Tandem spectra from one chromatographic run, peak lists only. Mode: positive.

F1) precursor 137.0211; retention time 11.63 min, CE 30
109.0110:999
110.0144:334
121.0510:263
135.0265:356

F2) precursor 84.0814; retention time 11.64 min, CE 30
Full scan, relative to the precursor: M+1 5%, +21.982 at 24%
69.1648:589
71.1302:577
71.1647:584
74.0664:556
78.6323:541
84.0813:999

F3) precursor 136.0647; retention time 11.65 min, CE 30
109.0111:999

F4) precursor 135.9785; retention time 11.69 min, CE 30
109.0113:999
135.9782:223

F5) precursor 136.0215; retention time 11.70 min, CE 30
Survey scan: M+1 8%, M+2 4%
109.0111:24
136.0218:999

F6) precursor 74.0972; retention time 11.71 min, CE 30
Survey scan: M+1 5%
56.0503:7
58.0661:7
59.0738:7
74.0972:999

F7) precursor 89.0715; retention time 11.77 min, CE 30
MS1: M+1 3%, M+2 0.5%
72.0452:999
89.0716:71

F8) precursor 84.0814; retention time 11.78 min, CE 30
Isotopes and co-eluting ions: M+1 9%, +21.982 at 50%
67.0342:451
73.5994:556
84.0816:999

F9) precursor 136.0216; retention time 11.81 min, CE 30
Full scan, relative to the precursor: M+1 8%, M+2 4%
109.0112:19
136.0217:999

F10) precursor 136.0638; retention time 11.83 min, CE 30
109.0111:999
136.0628:505

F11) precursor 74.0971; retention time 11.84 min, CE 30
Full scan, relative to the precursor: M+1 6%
74.0608:276
74.0972:999

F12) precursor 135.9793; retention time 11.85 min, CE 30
109.0109:999

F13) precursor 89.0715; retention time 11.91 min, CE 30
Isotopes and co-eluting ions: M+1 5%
72.0452:999
89.0717:75

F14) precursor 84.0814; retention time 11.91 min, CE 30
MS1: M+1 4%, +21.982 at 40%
58.8535:334
84.0815:999

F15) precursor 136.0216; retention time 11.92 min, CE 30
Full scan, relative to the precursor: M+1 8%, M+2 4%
109.0111:9
136.0217:999

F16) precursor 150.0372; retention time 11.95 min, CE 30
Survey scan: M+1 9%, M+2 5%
109.0111:112
150.0374:999

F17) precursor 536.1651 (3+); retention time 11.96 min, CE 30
121.1011:41
135.1167:42
149.0450:235
167.0553:112
225.0428:48
239.0943:68
265.0200:46
266.9986:47
281.0511:247
283.0300:149
299.0618:999
300.0620:61
344.9761:219
359.0295:73
415.0372:66
503.1112:78
519.1371:45
536.1644:69

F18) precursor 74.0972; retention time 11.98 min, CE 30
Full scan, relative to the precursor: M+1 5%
59.0740:5
74.0972:999

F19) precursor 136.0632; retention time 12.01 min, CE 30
109.0112:999
136.0637:603

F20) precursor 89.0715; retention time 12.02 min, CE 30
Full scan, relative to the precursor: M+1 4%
72.0452:999
89.0716:78

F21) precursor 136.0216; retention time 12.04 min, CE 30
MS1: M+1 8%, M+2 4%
109.0109:14
136.0217:999

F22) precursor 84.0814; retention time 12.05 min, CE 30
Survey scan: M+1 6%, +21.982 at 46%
53.8226:762
76.8757:764
84.0816:999

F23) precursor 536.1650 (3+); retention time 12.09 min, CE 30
149.0449:218
167.0555:95
221.0849:22
225.0425:58
239.0949:58
265.0198:31
266.9994:49
281.0511:191
283.0305:116
299.0618:999
300.0619:42
326.9655:38
344.9767:197
359.0289:68
415.0362:68
503.1064:78
519.1413:58
536.1647:48

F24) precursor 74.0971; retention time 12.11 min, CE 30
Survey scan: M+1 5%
74.0609:297
74.0972:999

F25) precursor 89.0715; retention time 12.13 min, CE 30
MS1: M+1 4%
72.0452:999
89.0715:72

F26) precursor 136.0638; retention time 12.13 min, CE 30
109.0108:999

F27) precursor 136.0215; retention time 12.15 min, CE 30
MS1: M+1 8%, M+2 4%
109.0112:22
136.0217:999

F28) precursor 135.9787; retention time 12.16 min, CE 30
109.0111:999
135.9754:371

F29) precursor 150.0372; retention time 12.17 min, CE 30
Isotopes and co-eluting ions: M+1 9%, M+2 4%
109.0110:103
150.0374:999

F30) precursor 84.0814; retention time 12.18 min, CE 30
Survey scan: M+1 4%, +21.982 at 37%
84.0565:979
84.0815:999

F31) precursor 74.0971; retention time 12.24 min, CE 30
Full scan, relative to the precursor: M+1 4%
74.0608:248
74.0972:999

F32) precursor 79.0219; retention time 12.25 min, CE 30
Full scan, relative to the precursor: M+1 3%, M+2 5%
61.0115:280
62.0192:76
62.9907:41
63.9986:884
79.0220:999

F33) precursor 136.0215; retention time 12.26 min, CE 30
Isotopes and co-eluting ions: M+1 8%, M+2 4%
109.0113:21
136.0217:999

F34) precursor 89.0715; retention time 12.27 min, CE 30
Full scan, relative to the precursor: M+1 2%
72.0452:999
89.0716:73

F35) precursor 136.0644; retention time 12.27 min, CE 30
109.0111:999
136.0684:295

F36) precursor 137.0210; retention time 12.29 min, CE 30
94.0406:204
109.0111:999
110.0144:203
121.0513:218
135.0263:254

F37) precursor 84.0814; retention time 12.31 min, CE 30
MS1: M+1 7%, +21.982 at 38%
53.1388:391
58.5163:485
66.3471:488
66.8340:462
67.1696:449
69.8092:417
73.9637:437
81.1481:480
84.0817:999

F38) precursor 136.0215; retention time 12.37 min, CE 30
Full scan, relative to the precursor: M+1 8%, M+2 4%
109.0113:20
136.0217:999

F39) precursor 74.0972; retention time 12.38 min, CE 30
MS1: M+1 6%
74.0608:254
74.0972:999

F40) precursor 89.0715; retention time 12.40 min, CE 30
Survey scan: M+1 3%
72.0452:999
89.0716:76

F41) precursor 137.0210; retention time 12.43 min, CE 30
94.0406:232
109.0110:999
110.0143:202
121.0511:301
135.0266:320

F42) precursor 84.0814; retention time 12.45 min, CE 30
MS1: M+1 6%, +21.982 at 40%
55.0550:906
57.2474:932
61.1830:885
65.8023:999

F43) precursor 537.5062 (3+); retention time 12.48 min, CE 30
111.1167:24
123.1167:22
149.0447:72
167.0554:21
265.0211:14
281.0513:47
282.0501:41
282.2800:16
299.0616:192
300.0617:176
301.0603:85
344.9764:15
345.9778:36
416.0410:16
417.0320:14
504.1100:14
537.5076:999
912.0887:14

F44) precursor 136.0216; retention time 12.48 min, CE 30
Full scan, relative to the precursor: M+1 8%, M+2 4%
109.0108:9
136.0217:999

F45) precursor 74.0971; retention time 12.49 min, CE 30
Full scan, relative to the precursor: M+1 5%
74.0608:274
74.0972:999

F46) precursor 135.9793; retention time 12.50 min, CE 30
109.0111:999
135.9825:333

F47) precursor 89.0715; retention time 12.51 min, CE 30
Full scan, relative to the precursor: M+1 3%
72.0452:999
89.0716:76

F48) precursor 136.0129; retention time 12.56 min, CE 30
109.0112:999

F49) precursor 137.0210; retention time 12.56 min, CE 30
109.0113:999
121.0513:244
135.0266:269

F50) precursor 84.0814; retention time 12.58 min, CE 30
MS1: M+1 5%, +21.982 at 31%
62.5562:462
72.6884:586
84.0815:999

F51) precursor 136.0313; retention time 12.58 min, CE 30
109.0111:999

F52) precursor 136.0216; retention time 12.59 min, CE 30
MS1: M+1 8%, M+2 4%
109.0112:21
136.0218:999

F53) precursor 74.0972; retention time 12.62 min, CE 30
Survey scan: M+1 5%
56.0504:7
74.0972:999

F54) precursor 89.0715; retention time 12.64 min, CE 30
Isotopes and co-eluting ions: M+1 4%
72.0452:999
89.0717:75

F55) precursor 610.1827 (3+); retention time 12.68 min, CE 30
149.0451:133
221.0846:160
239.0949:324
266.9988:117
268.9786:187
281.0514:99
283.0302:73
285.0099:860
299.0619:416
344.9773:118
355.0702:999
400.9844:100
418.9968:108
527.5571:99
575.5159:78
592.5168:185
593.5325:491
610.1838:331

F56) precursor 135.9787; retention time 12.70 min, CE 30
109.0109:999

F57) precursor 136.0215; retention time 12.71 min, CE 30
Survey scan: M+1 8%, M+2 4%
109.0110:23
136.0217:999

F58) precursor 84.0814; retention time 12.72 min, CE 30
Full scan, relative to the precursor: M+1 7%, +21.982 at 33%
53.1434:563
53.1719:470
54.0427:342
84.0815:999

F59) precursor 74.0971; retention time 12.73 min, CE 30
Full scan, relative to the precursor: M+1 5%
74.0608:253
74.0972:999
74.1143:10

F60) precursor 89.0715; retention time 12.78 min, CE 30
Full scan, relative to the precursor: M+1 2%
72.0452:999
89.0716:75

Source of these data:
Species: Homo sapiens
Instrument: Thermo Q Exactive Orbitrap
Sample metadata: strain: 5637 bladder cancer cell line; material: cultured cells; method: positive mode, reversed phase; time: 24 h; sample source: T24 cells; treatment: Hypoxia plus glucose restriction
Title: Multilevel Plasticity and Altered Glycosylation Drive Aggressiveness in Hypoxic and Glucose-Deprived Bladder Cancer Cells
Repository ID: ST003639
